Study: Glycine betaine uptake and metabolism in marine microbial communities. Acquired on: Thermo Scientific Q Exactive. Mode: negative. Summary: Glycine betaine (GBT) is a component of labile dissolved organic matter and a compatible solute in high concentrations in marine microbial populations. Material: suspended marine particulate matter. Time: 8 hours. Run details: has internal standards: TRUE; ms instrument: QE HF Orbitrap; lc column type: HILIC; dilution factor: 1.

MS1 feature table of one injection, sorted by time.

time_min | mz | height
18.69 | 213.0886 | 1.4e5
18.69 | 98.9657 | 1.2e5
18.71 | 101.0345 | 1.3e5
18.71 | 129.0911 | 1.1e5
18.72 | 96.0080 | 2.0e5
18.72 | 225.0890 | 1.2e5
18.74 | 65.9972 | 2.9e5
18.74 | 138.0663 | 2.9e5
18.74 | 69.0082 | 2.8e5
18.74 | 123.0189 | 2.0e5
18.74 | 164.0822 | 1.6e5
18.74 | 157.0115 | 1.2e5
18.75 | 171.0669 | 6.4e5
18.75 | 159.0668 | 5.4e5
18.75 | 152.0457 | 2.5e5
18.75 | 227.9237 | 2.2e5
18.75 | 110.0430 | 1.8e5
18.75 | 60.9739 | 1.8e5
18.77 | 95.0239 | 5.6e5
18.77 | 90.0086 | 5.5e5
18.77 | 116.0244 | 3.0e5
18.77 | 89.0133 | 2.2e5
18.77 | 140.0456 | 2.1e5
18.77 | 160.0620 | 2.0e5
18.77 | 161.0825 | 1.7e5
18.77 | 162.0302 | 9.8e4
18.78 | 134.9810 | 1.6e5
18.80 | 162.9593 | 2.1e5
18.80 | 173.1037 | 1.7e5
18.80 | 138.0187 | 1.3e5
18.82 | 191.0934 | 1.6e5
18.82 | 146.0543 | 1.4e5
18.82 | 158.0716 | 1.4e5
18.82 | 258.9203 | 1.1e5
18.83 | 118.0400 | 6.6e5
18.83 | 187.0620 | 3.2e5
18.83 | 160.0508 | 3.1e5
18.83 | 173.0462 | 2.6e5
18.83 | 96.0556 | 2.2e5
18.83 | 185.0826 | 2.0e5
